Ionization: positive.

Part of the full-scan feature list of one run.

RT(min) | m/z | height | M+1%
11.20 | 126.959 | 8.5e0 | -
11.20 | 334.245 | 9.4e1 | -
11.20 | 469.131 | 2.5e1 | -
11.20 | 111.979 | 1.6e1 | -
11.20 | 571.238 | 1.4e1 | -
11.20 | 518.321 | 8.1e0 | -
11.21 | 139.987 | 4.0e1 | -
11.21 | 546.357 | 3.3e1 | -
11.21 | 702.366 | 1.3e1 | -
11.22 | 505.256 | 1.0e2 | -
11.22 | 186.965 | 4.7e1 | -
11.22 | 114.974 | 1.1e1 | -
11.22 | 171.994 | 1.0e1 | -
11.22 | 184.082 | 9.1e0 | -
11.23 | 558.167 | 4.2e1 | -
11.24 | 1009.532 | 1.8e1 | -
11.25 | 497.314 | 7.0e1 | -
11.25 | 697.441 | 8.1e0 | -
11.26 | 452.252 | 5.1e1 | -
11.26 | 533.352 | 1.9e1 | -
11.26 | 112.517 | 1.9e1 | -
11.26 | 139.996 | 5.0e1 | -
11.26 | 506.275 | 4.0e1 | -
11.26 | 111.522 | 3.1e1 | -
11.27 | 487.257 | 8.2e1 | -
11.27 | 992.567 | 9.1e0 | -
11.28 | 619.262 | 3.1e1 | -
11.28 | 114.970 | 1.2e1 | -
11.29 | 532.348 | 5.0e1 | -
11.30 | 497.319 | 7.4e1 | -
11.30 | 355.296 | 1.7e1 | -
11.30 | 955.569 | 1.1e1 | -
11.30 | 1046.539 | 9.1e0 | -
11.30 | 526.248 | 6.1e0 | -
11.31 | 334.252 | 1.1e2 | -
11.31 | 983.556 | 2.2e1 | -
11.31 | 624.286 | 6.1e0 | -
11.32 | 511.278 | 2.4e1 | -
11.33 | 701.369 | 3.2e1 | -
11.36 | 357.258 | 1.5e1 | -
11.36 | 184.991 | 3.5e1 | -
11.36 | 143.964 | 2.7e1 | -
11.36 | 154.959 | 5.1e0 | -
11.37 | 337.277 | 1.1e2 | -
11.37 | 139.991 | 4.5e1 | -
11.38 | 633.209 | 5.3e1 | -
11.38 | 637.224 | 3.1e1 | -
11.38 | 100.512 | 3.1e1 | -
11.39 | 141.967 | 7.8e1 | -
11.39 | 602.314 | 1.9e1 | -
11.39 | 535.297 | 9.1e0 | -
11.40 | 452.251 | 6.9e1 | -
11.41 | 182.979 | 2.5e1 | -
11.41 | 636.205 | 1.8e1 | -
11.42 | 100.507 | 3.5e1 | -
11.42 | 141.004 | 1.9e1 | -
11.43 | 596.324 | 3.4e1 | -
11.43 | 558.179 | 3.1e1 | -
11.44 | 635.208 | 6.0e1 | -
11.44 | 568.236 | 5.7e1 | -
11.44 | 1052.635 | 4.3e1 | -
11.44 | 460.294 | 3.3e1 | -
11.45 | 112.525 | 2.0e1 | -
11.46 | 287.637 | 3.0e1 | -
11.47 | 406.177 | 2.2e1 | -
11.47 | 112.517 | 1.4e1 | -
11.47 | 546.360 | 1.1e2 | -
11.47 | 261.228 | 9.5e1 | -
11.47 | 511.267 | 5.5e1 | -
11.47 | 100.011 | 1.2e1 | -
11.48 | 497.313 | 8.7e1 | -
11.48 | 523.281 | 8.4e1 | -
11.48 | 982.576 | 2.8e1 | -
11.49 | 619.263 | 4.6e1 | -
11.49 | 558.170 | 4.3e1 | -
11.49 | 140.999 | 2.4e1 | -
11.49 | 1072.513 | 1.4e1 | -
11.50 | 1051.638 | 1.0e2 | -
11.50 | 261.231 | 1.0e2 | -
11.50 | 533.346 | 3.8e1 | -
11.51 | 100.016 | 1.6e1 | -
11.51 | 240.105 | 1.0e1 | -
11.52 | 488.247 | 5.0e1 | -
11.54 | 338.273 | 1.5e1 | -
11.55 | 984.579 | 1.9e1 | -
11.57 | 337.283 | 5.1e1 | -
11.57 | 262.227 | 2.3e1 | -
11.57 | 155.006 | 2.0e1 | -
11.58 | 539.300 | 4.1e1 | -
11.58 | 113.012 | 1.9e1 | -
11.58 | 229.062 | 1.8e1 | -
11.58 | 366.306 | 8.1e0 | -
11.60 | 507.274 | 7.0e1 | -
11.60 | 489.275 | 4.7e1 | -
11.60 | 528.253 | 2.4e1 | -
11.61 | 184.988 | 4.3e1 | -
11.61 | 620.246 | 1.3e1 | -
11.62 | 139.991 | 4.7e1 | -
11.63 | 633.205 | 6.6e1 | -
11.63 | 566.190 | 8.1e0 | -
11.64 | 568.245 | 3.3e1 | -
11.64 | 460.282 | 2.8e1 | -
11.64 | 984.540 | 1.1e1 | -
11.64 | 532.351 | 9.1e1 | -
11.64 | 635.211 | 8.0e1 | -
11.64 | 111.523 | 3.6e1 | -
11.64 | 143.963 | 3.4e1 | -
11.65 | 543.320 | 2.8e1 | -
11.66 | 507.266 | 7.3e1 | -
11.66 | 113.968 | 6.0e1 | -
11.66 | 619.263 | 2.7e1 | -
11.67 | 560.188 | 2.5e1 | -
11.67 | 112.520 | 1.9e1 | -
11.69 | 490.274 | 1.5e1 | -
11.69 | 477.165 | 6.1e0 | -
11.69 | 565.171 | 1.7e1 | -
11.70 | 261.226 | 7.5e1 | -
11.70 | 113.964 | 4.2e1 | -
11.70 | 508.306 | 1.6e1 | -
11.70 | 165.993 | 1.3e1 | -
11.70 | 247.071 | 8.1e0 | -
11.70 | 112.969 | 7.8e0 | -
11.71 | 130.970 | 3.2e1 | -
11.71 | 335.160 | 8.2e0 | -
11.72 | 488.254 | 6.1e1 | -
11.72 | 539.338 | 2.3e1 | -
11.74 | 563.202 | 2.2e1 | -
11.74 | 137.967 | 1.2e1 | -
11.75 | 184.991 | 4.9e1 | -
11.75 | 111.976 | 1.8e1 | -
11.76 | 529.269 | 7.1e1 | -
11.76 | 261.224 | 5.1e1 | -
11.76 | 182.981 | 3.7e1 | -
11.76 | 115.966 | 3.6e1 | -
11.76 | 113.017 | 2.3e1 | -
11.76 | 100.010 | 1.3e1 | -
11.76 | 108.976 | 5.1e0 | -
11.77 | 496.346 | 8.4e1 | -
11.77 | 159.968 | 1.1e1 | -
11.77 | 282.101 | 1.1e1 | -
11.78 | 497.338 | 3.8e1 | -
11.78 | 338.283 | 2.7e1 | -
11.79 | 117.950 | 8.1e0 | -
11.80 | 505.263 | 3.0e1 | -
11.80 | 279.237 | 6.8e1 | -
11.81 | 143.979 | 2.7e1 | -
11.82 | 527.240 | 6.6e1 | -
11.84 | 496.342 | 8.3e1 | -
11.84 | 529.250 | 6.2e1 | -
11.84 | 100.510 | 4.8e1 | -
11.84 | 182.978 | 4.4e1 | -
11.84 | 115.968 | 3.5e1 | -
11.84 | 494.325 | 8.1e0 | -
11.85 | 114.079 | 1.3e1 | -
11.85 | 139.029 | 1.1e1 | -
11.85 | 586.442 | 8.1e0 | -
11.86 | 110.521 | 1.1e1 | -
11.87 | 336.271 | 9.1e1 | -
11.87 | 100.015 | 1.4e1 | -
11.88 | 573.446 | 1.5e1 | -
11.88 | 140.955 | 1.4e1 | -
11.88 | 100.962 | 7.1e0 | -
11.89 | 597.310 | 6.9e1 | -
11.89 | 112.965 | 1.5e1 | -
11.90 | 522.292 | 1.0e2 | -
11.91 | 113.967 | 5.6e1 | -
11.91 | 128.955 | 3.7e1 | -
11.91 | 579.298 | 1.0e2 | -
11.92 | 113.016 | 2.6e1 | -
11.92 | 577.378 | 2.2e1 | -
11.92 | 775.424 | 7.1e0 | -
11.92 | 102.102 | 5.5e0 | -
11.93 | 158.969 | 7.6e1 | -
11.93 | 313.903 | 1.1e1 | -
11.94 | 620.300 | 1.7e1 | -
11.94 | 243.892 | 1.6e1 | -
11.95 | 416.306 | 1.4e1 | -
11.95 | 417.239 | 9.8e0 | -
11.95 | 138.974 | 8.2e0 | -
11.96 | 186.969 | 4.5e1 | -
11.96 | 393.328 | 2.3e1 | -
11.96 | 520.351 | 1.0e1 | -
11.97 | 635.201 | 2.3e1 | -
11.97 | 117.964 | 1.7e1 | -
11.97 | 258.886 | 1.1e1 | -
11.98 | 433.242 | 7.0e1 | -
11.98 | 154.994 | 3.3e1 | -
11.98 | 424.341 | 3.0e1 | -
11.98 | 489.140 | 1.7e1 | -
11.98 | 309.214 | 7.3e0 | -
11.99 | 415.292 | 7.8e1 | -
11.99 | 139.992 | 6.1e1 | -
11.99 | 184.993 | 4.6e1 | -
11.99 | 352.306 | 3.3e1 | -
11.99 | 137.964 | 1.2e1 | -
12.00 | 484.386 | 1.1e2 | -
12.00 | 572.434 | 3.5e1 | -
12.00 | 101.073 | 1.6e1 | -
12.00 | 111.976 | 1.4e1 | -
12.00 | 157.002 | 1.0e1 | -
12.01 | 379.312 | 1.2e2 | -
12.01 | 110.020 | 4.5e1 | -
12.02 | 100.512 | 3.9e1 | -
12.02 | 102.031 | 6.6e0 | -
12.02 | 410.352 | 6.2e1 | -
12.02 | 112.522 | 2.7e1 | -
12.02 | 144.990 | 1.2e1 | -
12.03 | 130.967 | 2.2e1 | -
12.03 | 504.327 | 1.6e1 | -
12.03 | 101.008 | 9.7e0 | -
12.03 | 156.973 | 8.6e0 | -
12.04 | 396.338 | 8.2e1 | -
12.04 | 597.299 | 5.3e1 | -
12.04 | 141.002 | 2.5e1 | -
12.04 | 126.976 | 1.3e1 | -
12.04 | 137.983 | 8.9e0 | -
12.05 | 182.975 | 5.1e1 | -
12.05 | 459.329 | 4.8e1 | -
12.05 | 296.155 | 9.1e0 | -
12.06 | 393.316 | 3.1e1 | -
12.06 | 703.400 | 2.2e1 | -
12.07 | 128.954 | 3.2e1 | -
12.07 | 142.984 | 1.3e1 | -
12.07 | 151.100 | 9.1e0 | -
12.07 | 155.973 | 7.1e0 | -
12.08 | 480.314 | 3.1e1 | -
12.08 | 125.960 | 1.2e1 | -
12.08 | 139.022 | 8.5e0 | -
12.09 | 619.292 | 4.4e1 | -
12.09 | 446.316 | 4.1e1 | -
12.09 | 467.359 | 3.2e1 | -
12.09 | 115.966 | 3.2e1 | -
12.11 | 533.375 | 3.9e1 | -
12.11 | 145.958 | 2.5e1 | -
12.11 | 427.327 | 9.1e0 | -
12.12 | 327.256 | 5.2e1 | -
12.12 | 542.427 | 1.9e1 | -
12.12 | 125.984 | 7.8e0 | -
12.13 | 484.394 | 1.1e2 | -
12.13 | 269.222 | 2.6e1 | -
12.13 | 471.142 | 1.0e1 | -
12.13 | 138.976 | 8.7e0 | -
12.13 | 371.287 | 8.9e1 | -
12.13 | 322.308 | 2.5e1 | -
12.14 | 128.955 | 3.4e1 | -
12.14 | 545.356 | 1.0e1 | -
12.14 | 306.275 | 1.0e1 | -
12.14 | 101.507 | 8.8e0 | -
12.15 | 108.961 | 1.1e1 | -
12.16 | 523.356 | 9.4e1 | -
12.16 | 130.971 | 2.9e1 | -
12.17 | 371.280 | 9.3e1 | -
12.17 | 393.322 | 2.9e1 | -
12.17 | 353.294 | 7.7e0 | -
12.18 | 396.340 | 9.3e1 | 28
12.18 | 380.319 | 4.2e1 | -
12.18 | 223.996 | 3.4e1 | -
12.18 | 240.101 | 1.6e1 | -
12.18 | 444.350 | 1.3e1 | -
12.19 | 433.246 | 7.7e1 | -
12.19 | 158.969 | 7.0e1 | -
12.19 | 125.964 | 1.1e1 | -
12.19 | 349.294 | 5.3e1 | -
12.20 | 113.019 | 3.3e1 | -
12.20 | 112.523 | 2.5e1 | -
12.21 | 499.373 | 2.0e1 | -
12.22 | 459.333 | 4.4e1 | -
12.24 | 115.969 | 3.9e1 | -
12.24 | 101.006 | 9.1e0 | -
12.25 | 563.204 | 1.0e1 | -
12.26 | 143.967 | 4.2e1 | -
12.28 | 371.280 | 7.2e1 | -
12.28 | 153.969 | 1.2e1 | -
12.28 | 125.959 | 9.8e0 | -
12.29 | 142.995 | 1.7e1 | -
12.29 | 171.993 | 9.1e0 | -
12.29 | 602.228 | 7.1e0 | -
12.30 | 327.258 | 6.1e1 | -
12.30 | 579.290 | 3.9e1 | -
12.30 | 598.275 | 1.7e1 | -
12.30 | 139.992 | 7.4e1 | -
12.30 | 184.990 | 5.8e1 | -
12.31 | 415.298 | 5.3e1 | -
12.31 | 186.982 | 5.0e1 | -
12.31 | 110.021 | 4.1e1 | -
12.31 | 137.973 | 2.1e1 | -
12.32 | 113.015 | 3.4e1 | -
12.32 | 117.960 | 1.4e1 | -
12.32 | 156.988 | 1.2e1 | -
12.33 | 371.287 | 5.7e1 | -
12.34 | 111.523 | 4.5e1 | -
12.34 | 165.993 | 2.6e1 | -
12.34 | 372.282 | 1.2e1 | -
12.35 | 113.969 | 4.8e1 | -
12.35 | 109.963 | 7.1e0 | -
12.36 | 261.233 | 2.1e1 | -
12.36 | 455.228 | 2.0e1 | -
12.36 | 108.021 | 9.1e0 | -
12.36 | 380.351 | 8.1e0 | -
12.37 | 305.287 | 6.1e0 | -
12.38 | 143.966 | 5.0e1 | -
12.38 | 125.968 | 1.5e1 | -
12.39 | 167.983 | 8.4e0 | -
12.40 | 149.997 | 1.1e1 | -
12.40 | 562.403 | 9.1e0 | -
12.41 | 113.969 | 4.8e1 | -
12.41 | 128.955 | 3.1e1 | -
12.41 | 101.068 | 2.5e1 | -
12.41 | 138.977 | 1.2e1 | -
12.41 | 100.954 | 5.1e0 | -
12.42 | 144.991 | 1.4e1 | -
12.43 | 165.988 | 3.0e1 | -
12.43 | 556.455 | 2.9e1 | -
12.43 | 100.016 | 1.3e1 | -
12.43 | 357.308 | 9.8e0 | -
12.43 | 205.206 | 5.1e0 | -
12.44 | 600.470 | 2.5e1 | -
12.45 | 115.968 | 4.1e1 | -
12.45 | 544.359 | 1.3e1 | -
12.45 | 158.013 | 5.1e0 | -
12.46 | 158.970 | 5.9e1 | -
12.46 | 261.218 | 1.2e1 | -
12.46 | 117.968 | 1.2e1 | -
12.46 | 139.023 | 8.2e0 | -
12.48 | 127.962 | 3.0e0 | -
12.49 | 143.968 | 4.3e1 | -
12.49 | 101.506 | 1.1e1 | -
12.50 | 130.971 | 1.7e1 | -
12.51 | 112.521 | 2.6e1 | -
12.51 | 126.971 | 1.0e1 | -
12.52 | 149.033 | 3.4e1 | -
12.54 | 165.993 | 2.7e1 | -
12.54 | 172.971 | 8.1e0 | -
12.55 | 152.984 | 7.7e0 | -
12.55 | 109.963 | 5.1e0 | -
12.55 | 523.679 | 4.1e0 | -
12.56 | 140.959 | 2.1e1 | -
12.57 | 101.008 | 1.1e1 | -
12.57 | 468.389 | 5.4e1 | -
12.57 | 480.316 | 4.4e1 | -
12.57 | 100.008 | 1.4e1 | -
12.57 | 207.031 | 6.1e0 | -
12.59 | 184.991 | 6.9e1 | -
12.59 | 128.956 | 3.2e1 | -
12.59 | 169.987 | 1.3e1 | -
12.59 | 126.967 | 1.2e1 | -
12.59 | 101.964 | 7.3e0 | -
12.60 | 182.973 | 7.9e1 | -
12.60 | 512.417 | 5.4e1 | -
12.60 | 249.916 | 6.1e0 | -
12.60 | 213.912 | 6.1e0 | -
12.61 | 113.016 | 2.9e1 | -
12.61 | 327.253 | 1.1e1 | -
12.61 | 489.156 | 9.1e0 | -
12.61 | 108.023 | 6.1e0 | -
12.62 | 158.967 | 6.0e1 | -
12.62 | 468.395 | 4.0e1 | -
12.62 | 469.404 | 1.4e1 | -
12.62 | 473.347 | 8.7e1 | -
12.62 | 110.019 | 4.8e1 | -
12.62 | 581.298 | 6.1e0 | -
12.63 | 114.082 | 1.1e1 | -
12.63 | 127.978 | 6.9e0 | -
12.63 | 146.997 | 4.4e0 | -
12.64 | 579.294 | 5.0e1 | -
12.64 | 113.968 | 4.4e1 | -
12.64 | 223.995 | 3.6e1 | -
12.64 | 137.972 | 2.0e1 | -
12.64 | 416.213 | 6.1e0 | -
12.64 | 552.512 | 5.1e0 | -
12.65 | 523.364 | 6.6e1 | -
12.65 | 517.375 | 5.2e1 | -
12.65 | 108.966 | 1.3e1 | -
12.66 | 101.071 | 1.4e1 | -
12.67 | 455.206 | 1.4e1 | -
12.67 | 195.985 | 1.3e1 | -
12.68 | 507.250 | 1.1e1 | -
12.68 | 381.328 | 4.1e0 | -
12.68 | 335.265 | 5.5e1 | -
12.68 | 149.031 | 2.2e1 | -
12.68 | 124.958 | 8.1e0 | -
12.69 | 468.404 | 5.9e1 | -
12.69 | 291.904 | 1.0e1 | -
12.70 | 111.520 | 4.9e1 | -
12.70 | 430.322 | 2.6e1 | -
12.70 | 207.029 | 6.1e0 | -
12.71 | 102.510 | 4.5e0 | -
12.72 | 165.987 | 3.0e1 | -
12.72 | 110.528 | 8.6e0 | -
12.73 | 556.426 | 1.3e1 | -
12.73 | 103.955 | 4.1e0 | -
12.73 | 102.505 | 8.1e0 | -
12.73 | 293.919 | 4.1e0 | -
12.74 | 100.510 | 6.2e1 | -
12.74 | 512.422 | 3.6e1 | -
12.74 | 128.953 | 3.3e1 | -
12.74 | 138.977 | 1.9e1 | -
12.74 | 188.987 | 7.1e0 | -
12.74 | 413.247 | 5.1e0 | -
12.74 | 161.985 | 5.1e0 | -
